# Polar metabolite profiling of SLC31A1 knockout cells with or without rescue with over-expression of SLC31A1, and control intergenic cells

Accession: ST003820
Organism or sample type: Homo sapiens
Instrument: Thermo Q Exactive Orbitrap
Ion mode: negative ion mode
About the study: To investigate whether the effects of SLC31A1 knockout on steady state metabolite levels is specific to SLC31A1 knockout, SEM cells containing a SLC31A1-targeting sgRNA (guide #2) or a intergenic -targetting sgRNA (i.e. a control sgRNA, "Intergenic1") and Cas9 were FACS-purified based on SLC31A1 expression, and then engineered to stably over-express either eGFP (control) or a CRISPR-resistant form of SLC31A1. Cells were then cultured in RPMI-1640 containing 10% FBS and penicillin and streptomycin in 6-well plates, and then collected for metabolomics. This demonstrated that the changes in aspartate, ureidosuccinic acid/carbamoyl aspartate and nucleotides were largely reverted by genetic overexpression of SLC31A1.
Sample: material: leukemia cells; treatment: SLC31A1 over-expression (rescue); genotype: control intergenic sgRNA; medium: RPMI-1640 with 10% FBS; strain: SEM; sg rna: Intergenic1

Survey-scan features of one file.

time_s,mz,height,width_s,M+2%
102,325.156,5.5e6,17,-
103,381.203,1.8e7,13,-
103,307.166,7.2e6,17,-
105,339.200,2.2e7,13,4
105,262.144,8.3e6,98,-
106,325.184,1.1e8,13,4
106,374.245,1.1e7,13,-
106,342.134,6.4e6,14,-
106,311.168,2.0e8,12,2
107,299.148,6.1e6,11,-
108,283.264,7.8e6,16,-
108,820.571,6.0e6,30,16
109,297.153,1.5e8,11,2
109,298.943,8.7e7,7,4
109,255.233,1.4e7,14,-
109,94.981,1.2e7,8,-
109,749.188,9.6e6,11,20
109,313.164,8.9e6,12,-
109,332.005,8.5e6,11,-
111,379.006,6.2e8,12,9
111,306.985,3.0e7,13,-
111,364.985,1.2e7,12,13
111,661.128,8.8e6,16,-
111,420.033,5.8e6,12,-
111,422.996,8.6e8,12,8
111,226.018,2.8e8,13,4
111,153.997,1.8e8,13,4
111,333.013,5.5e7,12,11
111,350.975,4.9e7,12,8
111,735.172,2.1e7,11,19
111,454.968,1.7e7,13,13
111,721.157,1.6e7,9,20
111,265.028,1.1e7,12,4
111,347.034,9.4e6,11,6
113,846.999,7.0e7,11,27
113,242.013,5.5e7,12,1
115,293.176,5.3e6,13,-
116,408.981,7.0e6,11,-
116,274.002,5.7e6,7,-
117,239.140,9.5e7,110,-
117,386.182,6.7e6,31,-
119,547.963,7.3e7,11,39
119,258.007,1.3e7,8,5
119,171.139,6.6e6,11,-
119,111.020,5.5e6,32,-
120,240.143,1.3e7,110,-
121,166.054,5.2e7,29,-
121,157.123,2.6e7,10,-
121,238.108,2.4e7,14,-
121,148.994,6.7e6,5,-
122,248.973,3.8e7,10,-
122,165.041,1.0e7,10,7
123,394.965,5.4e6,12,-
124,192.049,4.3e7,10,4
124,333.091,3.8e7,8,4
124,289.101,9.8e6,8,4
125,178.992,3.6e7,8,4
125,148.994,2.1e7,6,-
125,193.007,1.7e7,8,4
125,279.044,1.5e7,6,4
125,143.108,1.4e7,8,-
125,222.982,1.2e7,7,4
125,94.981,1.2e7,6,-
125,85.029,9.1e6,14,-
125,169.991,7.6e6,21,-
125,120.999,6.1e6,8,-
125,323.034,5.8e6,6,5
127,242.176,7.7e6,5,-
128,475.256,6.1e6,11,4
128,129.092,5.5e6,8,-
138,237.124,1.4e8,4,1
138,394.965,8.7e6,5,9
138,239.140,8.1e6,5,4
138,226.018,6.7e6,14,7
140,166.054,6.5e7,14,-
140,153.023,3.7e7,6,4
140,169.098,2.7e7,43,-
140,155.986,8.5e6,8,-
140,248.973,6.1e6,5,-
143,106.041,2.9e7,13,1
143,197.986,2.8e7,11,4
148,178.992,3.3e7,14,-
148,122.036,6.1e6,6,-
148,172.958,5.7e6,6,-
151,155.986,1.8e7,13,33
151,161.036,8.5e6,14,-
151,85.029,8.3e6,23,-
151,199.975,7.0e6,13,-
161,91.022,7.0e6,13,-
166,85.029,7.5e6,19,-
169,178.992,1.3e8,13,5
169,169.991,3.3e7,10,-
170,148.994,9.1e7,19,4
170,222.982,7.6e7,13,4
170,193.007,7.3e7,18,4
170,446.971,7.2e7,5,8
170,150.002,3.6e7,8,5
170,120.999,2.8e7,21,4
170,122.007,2.3e7,8,-
170,138.020,7.8e6,21,-
170,220.018,7.4e6,4,-
170,147.020,5.6e6,16,-
175,166.054,4.6e7,6,-
175,170.001,1.6e7,10,31
175,107.036,1.4e7,8,-
175,109.041,9.6e6,8,-
175,122.036,7.3e6,6,-
175,145.052,7.3e6,8,-
175,131.036,6.9e6,6,-
175,132.057,6.7e6,8,-
175,148.052,6.6e6,6,-
175,121.052,6.1e6,8,-
175,111.020,6.0e6,56,-
175,134.036,5.7e6,6,-
183,87.045,8.9e6,14,-
186,166.054,4.2e7,45,-
186,121.029,7.6e6,14,-
190,85.029,8.8e6,18,-
191,150.002,2.0e7,11,-
193,94.981,1.3e7,66,-
194,106.041,1.6e7,14,-
202,458.909,7.8e7,19,17
202,248.973,6.0e6,6,-
209,153.992,5.5e6,13,-
212,426.937,8.4e8,7,12
212,292.964,3.8e7,17,1
212,338.957,2.6e7,4,14
212,382.947,1.4e7,30,-
212,410.960,9.5e6,6,-
212,94.981,9.5e6,13,-
212,520.964,8.8e6,9,11
212,248.973,6.9e6,3,-
213,122.991,2.4e7,13,-
213,107.036,5.7e6,11,-
213,109.041,5.7e6,14,-
215,154.963,4.4e7,49,-
215,126.968,1.5e7,51,-
217,110.991,2.0e7,10,-
217,490.881,7.4e6,3,-
218,229.958,8.5e6,55,10
218,277.943,1.1e7,4,-
218,822.909,1.1e7,17,-
218,138.019,8.7e6,14,-
218,139.989,8.4e6,9,-
218,245.971,6.0e6,4,-
220,184.961,1.2e8,49,-
220,186.956,1.1e7,44,-
221,122.991,4.8e7,14,-
221,228.950,2.8e7,37,-
221,153.992,7.7e6,8,-
224,107.991,1.3e7,44,-
224,277.943,9.5e6,3,-
224,185.964,7.1e6,49,-
231,139.989,1.4e7,8,-
232,153.992,1.1e7,8,-
237,139.989,2.1e7,6,-
240,140.982,1.4e7,24,-
242,277.943,3.5e7,3,-
242,153.992,1.5e7,6,-
242,492.932,1.3e7,3,-
242,257.992,1.1e7,11,-
242,625.949,1.0e7,4,-
242,245.971,8.3e6,4,-
242,641.944,5.8e6,5,-
243,87.885,1.1e7,19,-
245,139.989,2.5e7,11,-
247,122.991,6.3e7,22,-
251,277.943,2.1e7,6,-
251,154.985,1.4e7,98,-
251,245.971,9.8e6,5,-
251,123.994,5.5e6,97,-
255,139.989,2.6e7,8,-
255,257.963,8.2e6,11,-
256,215.994,8.4e6,11,-
256,181.991,6.1e6,36,-
258,257.992,1.5e7,6,-
259,124.994,1.2e7,114,-
260,450.007,6.4e6,6,-
264,277.943,1.1e7,6,-
266,261.980,3.3e7,89,-
266,139.989,3.1e7,16,-
266,107.991,1.4e7,22,-
266,153.992,1.2e7,9,-
266,106.996,9.5e6,84,-
266,182.009,9.0e6,51,-
266,245.981,6.0e6,4,-
267,152.989,3.1e8,104,-
267,200.017,3.0e7,103,-
267,260.987,2.6e7,91,-
267,203.994,1.0e7,28,-
267,171.987,9.2e6,105,-
269,257.963,1.2e7,8,-
270,123.999,1.1e7,41,-
272,257.992,1.2e7,5,-
272,185.969,8.0e6,100,-
274,213.991,1.8e7,92,-
275,172.022,1.2e7,95,-
277,170.995,1.4e7,98,-
277,151.981,8.5e6,76,-
277,410.960,5.4e6,8,-
